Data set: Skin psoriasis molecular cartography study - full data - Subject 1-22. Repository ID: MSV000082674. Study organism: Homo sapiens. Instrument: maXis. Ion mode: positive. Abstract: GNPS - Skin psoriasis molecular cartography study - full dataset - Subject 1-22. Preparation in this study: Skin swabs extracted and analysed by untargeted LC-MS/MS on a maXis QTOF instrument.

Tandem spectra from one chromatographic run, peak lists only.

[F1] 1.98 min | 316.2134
m/z,INTENSITY
102.091,4.4
105.030,8.9
106.037,5.3
123.118,5.2
149.060,100.0
150.064,17.1
175.095,7.8
176.095,5.9
184.173,4.4
207.142,4.0
216.123,15.5
297.152,4.2
300.157,4.2
316.211,35.7

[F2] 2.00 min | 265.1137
m/z,INTENSITY
97.109,9.2
99.081,7.6
103.052,7.1
107.106,7.9
109.106,7.2
116.074,7.2
120.077,17.7
121.077,7.3
127.042,11.1
130.078,6.1
133.067,6.4
135.077,7.0
147.084,7.1
149.058,7.7
162.066,9.7
165.064,6.4
171.113,8.2
191.090,6.8
197.052,11.6
201.126,7.4
207.210,7.5
209.101,10.6
219.097,7.4
221.142,6.6
229.050,6.1
247.124,15.2
248.127,11.9
265.114,100.0

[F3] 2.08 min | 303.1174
m/z,INTENSITY
137.060,100.0
138.064,8.2
151.038,5.0
167.073,4.0
181.064,6.5
189.095,5.7
241.083,10.0
268.163,4.3
285.113,8.6
301.158,7.3

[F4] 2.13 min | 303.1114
m/z,INTENSITY
137.060,100.0
138.062,4.9
231.085,5.1
273.116,4.9

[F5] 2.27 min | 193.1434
m/z,INTENSITY
99.085,11.5
107.087,8.9
114.091,13.4
115.053,7.6
117.091,100.0
118.092,21.6
133.067,7.7
135.079,18.1
143.029,15.9
146.083,7.3
156.093,8.5
161.063,18.4
175.035,8.4
175.072,12.4
175.125,10.0
193.146,96.6

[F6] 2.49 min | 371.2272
m/z,INTENSITY
89.061,17.3
100.051,13.1
103.038,57.2
114.094,15.7
131.071,19.8
133.085,100.0
147.064,16.1
161.080,14.3
177.114,49.3
205.096,14.9
218.108,17.1
221.133,18.4
222.110,19.3
235.112,21.3
240.134,12.7
249.122,14.3
255.098,15.2
267.095,25.0
279.140,14.9
280.158,16.6
309.156,34.5
311.169,16.1
313.167,18.4
319.145,14.9
327.127,13.1
327.201,14.5
355.158,58.0
369.187,42.8

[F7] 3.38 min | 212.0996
m/z,INTENSITY
105.033,30.2
149.059,100.0
150.063,12.3

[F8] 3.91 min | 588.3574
m/z,INTENSITY
101.061,2.6
103.039,12.7
104.067,2.8
117.093,2.6
125.096,3.4
129.089,2.6
133.086,4.4
147.067,6.1
161.102,3.4
177.110,7.1
181.046,2.9
191.093,3.6
207.134,2.6
235.118,3.9
246.140,3.1
271.094,3.7
275.158,2.5
283.176,3.7
351.212,2.8
399.255,2.9
473.262,4.7
513.296,6.3
519.243,2.5
571.336,9.6
572.338,3.0
573.380,5.7
573.417,3.0
588.359,100.0

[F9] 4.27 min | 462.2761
m/z,INTENSITY
389.251,100.0
390.255,22.4
462.275,42.5

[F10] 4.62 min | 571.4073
m/z,INTENSITY
103.037,11.6
117.092,100.0
157.126,10.9
161.119,12.8
175.133,40.6
177.109,10.7
181.098,11.2
189.119,16.1
191.101,12.3
195.105,11.0
215.163,10.6
221.154,11.0
227.129,12.9
233.179,26.1
241.141,11.5
245.138,16.7
273.181,11.4
281.201,13.1
291.223,17.7
361.198,10.5
371.118,13.8
519.325,10.7
537.322,16.3
538.369,11.8
539.295,13.0
568.346,20.3
569.335,36.6
571.405,24.4

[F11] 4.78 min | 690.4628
m/z,INTENSITY
99.081,3.9
113.060,2.6
117.053,6.6
117.091,14.2
118.094,3.4
131.069,10.4
132.072,3.1
133.087,3.7
175.132,9.1
189.113,5.5
209.122,2.8
231.176,3.4
233.171,8.8
287.275,4.1
291.214,2.8
302.271,4.8
367.265,3.4
379.201,2.7
401.205,2.7
617.351,3.1
653.363,4.9
673.442,7.8
674.442,4.0
687.348,7.3
687.394,3.1
688.352,5.4
688.444,5.0
690.461,100.0

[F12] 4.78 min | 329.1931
m/z,INTENSITY
97.063,3.2
107.083,5.0
123.082,8.0
149.095,4.6
172.139,3.4
175.130,4.3
188.226,2.9
193.058,3.3
193.122,3.4
203.180,2.8
205.162,3.4
209.122,5.2
235.166,3.4
257.194,4.4
264.219,2.8
272.199,3.5
277.220,4.5
291.192,3.8
293.211,5.3
295.186,3.0
295.233,5.3
310.229,3.0
311.179,5.7
311.217,4.8
311.270,3.2
313.184,4.2
327.222,5.4
329.194,100.0

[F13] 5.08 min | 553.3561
m/z,INTENSITY
117.090,12.7
131.070,100.0
153.090,14.5
157.123,11.4
163.108,10.8
175.134,13.5
181.085,10.8
183.102,11.5
189.112,37.1
207.133,10.0
217.148,13.0
227.128,11.8
233.177,9.5
245.142,13.1
247.153,14.3
305.193,10.8
337.110,30.0
351.219,10.6
367.247,12.1
516.321,12.5
519.337,11.5
533.307,13.8
537.340,13.7
538.352,14.5
539.379,11.3
550.320,12.3
550.375,21.4
551.313,43.2

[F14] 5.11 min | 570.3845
m/z,INTENSITY
89.058,12.6
99.041,13.2
113.059,18.9
117.091,25.6
123.042,15.6
125.096,19.4
131.070,79.3
139.075,18.1
153.091,12.3
177.109,12.3
189.111,24.2
227.128,14.1
245.136,13.2
247.151,27.0
280.267,17.4
295.127,17.3
316.287,14.8
367.259,12.4
517.306,12.6
537.351,29.7
552.327,12.4
553.360,21.7
555.373,13.3
567.252,12.6
567.344,54.2
567.392,16.4
568.341,25.6
570.387,100.0

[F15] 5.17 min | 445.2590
m/z,INTENSITY
93.070,7.0
103.037,5.8
125.095,6.4
133.062,10.5
143.105,7.8
155.107,8.6
157.119,13.3
171.101,8.5
177.130,6.0
189.112,7.6
201.151,6.3
217.140,5.7
223.141,7.0
227.127,13.4
231.120,12.0
245.140,16.5
259.151,6.9
273.166,5.8
287.152,6.0
297.134,8.5
409.267,13.6
427.261,7.5
429.207,7.3
429.245,13.0
430.253,5.8
443.255,14.8
443.312,6.7
445.257,100.0

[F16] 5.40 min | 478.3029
m/z,INTENSITY
99.082,29.8
117.093,52.2
123.082,15.8
125.098,15.0
131.069,18.2
133.085,42.3
157.123,56.2
171.102,27.5
175.129,17.5
177.111,25.7
189.113,25.5
217.148,28.8
227.127,67.4
228.132,16.8
245.140,95.6
253.141,21.7
273.172,52.4
274.176,18.0
307.187,15.0
371.222,21.9
441.223,15.2
443.263,97.5
459.260,23.7
461.314,14.4
475.266,26.6
475.327,100.0
475.769,27.0
476.328,98.4

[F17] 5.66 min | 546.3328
m/z,INTENSITY
99.080,4.3
103.039,2.6
191.096,2.9
233.074,4.6
331.179,3.7
337.103,27.3
338.108,4.6
369.228,2.7
389.213,6.2
445.282,4.6
446.284,8.2
487.324,63.0
488.327,9.5
489.328,2.6
503.279,5.2
529.321,2.7
546.331,100.0

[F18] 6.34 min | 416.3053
m/z,INTENSITY
99.080,9.1
115.074,10.1
117.091,100.0
118.096,4.3
135.103,5.5
137.105,5.0
146.110,4.4
157.122,4.6
175.132,60.9
176.136,11.6
233.175,26.7
234.180,4.6
291.215,8.4
349.260,5.7
367.273,5.6

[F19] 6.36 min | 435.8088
m/z,INTENSITY
81.031,20.9
99.080,15.7
115.074,19.0
117.091,100.0
118.092,11.2
157.101,7.3
157.119,7.0
175.132,54.2
186.123,43.5
193.143,7.0
204.157,8.0
215.145,9.8
233.175,38.4
255.154,7.2
273.176,12.0
281.176,6.3
291.217,31.4
302.211,7.5
313.198,10.7
331.209,9.7
349.255,5.8
371.241,8.8
389.247,22.7
405.227,6.3
416.308,5.9
427.295,7.3
427.801,9.0
429.282,7.9

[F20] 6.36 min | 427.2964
m/z,INTENSITY
81.031,14.5
99.080,11.6
101.095,4.3
108.087,4.4
115.075,6.9
117.090,100.0
118.094,8.0
137.106,4.7
146.110,4.9
157.122,8.1
159.136,4.8
175.134,54.3
176.137,4.1
186.122,18.3
204.156,4.8
233.175,35.1
234.183,4.2
244.166,5.6
291.220,19.4
313.200,6.5
322.311,12.7
323.311,6.5
331.207,10.1
371.243,6.3
389.252,11.4
391.255,4.1
427.300,12.1

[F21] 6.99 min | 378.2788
m/z,INTENSITY
81.079,4.5
89.059,8.6
99.083,14.7
99.118,4.2
101.099,8.0
107.069,4.5
115.075,17.5
117.090,100.0
118.092,8.4
133.087,13.6
135.108,4.7
151.095,9.2
157.126,18.3
175.133,58.8
176.139,13.1
177.111,12.5
195.121,40.4
215.166,5.3
233.173,24.6
291.220,5.9
309.244,4.7
343.219,4.1
349.261,8.8
363.309,72.9
367.264,4.3
376.286,5.9

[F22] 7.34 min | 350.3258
m/z,INTENSITY
89.061,11.5
107.069,8.9
133.085,22.8
151.096,75.8
152.100,9.9
157.128,6.5
183.206,5.0
331.297,6.2
333.300,100.0
334.303,16.5

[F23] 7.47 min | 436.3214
m/z,INTENSITY
99.080,39.2
101.096,6.8
115.074,17.2
117.091,100.0
118.095,6.2
135.101,5.0
157.122,26.9
158.125,5.5
175.133,65.3
176.136,5.3
233.174,24.9
234.181,4.7
291.218,8.4

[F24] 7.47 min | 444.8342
m/z,INTENSITY
81.031,16.1
99.080,52.1
100.083,5.5
101.096,7.7
115.075,24.8
117.091,68.4
118.095,5.6
157.122,100.0
158.125,10.2
175.132,53.1
193.143,4.4
215.164,27.9
233.174,39.6
234.177,5.6
273.206,6.7
291.217,17.9
349.260,7.9
425.313,4.1
429.285,4.5

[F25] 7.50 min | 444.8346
m/z,INTENSITY
81.030,9.1
99.080,50.2
101.096,8.4
115.075,20.9
117.091,72.5
157.122,100.0
158.125,8.9
175.133,59.0
215.164,27.0
233.174,33.3
234.179,5.8
273.205,5.9
291.215,19.5
309.228,5.3
349.259,10.1
407.302,7.1

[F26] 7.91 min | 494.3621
m/z,INTENSITY
99.080,51.0
100.085,5.2
101.095,13.7
115.075,21.8
117.091,100.0
118.093,9.1
135.102,7.0
157.122,57.7
158.126,5.2
159.138,5.1
175.133,80.9
176.136,6.4
215.165,5.7
233.175,36.2
234.178,4.9
283.175,5.0
291.218,9.3
349.262,5.8
367.265,4.3
407.296,4.4
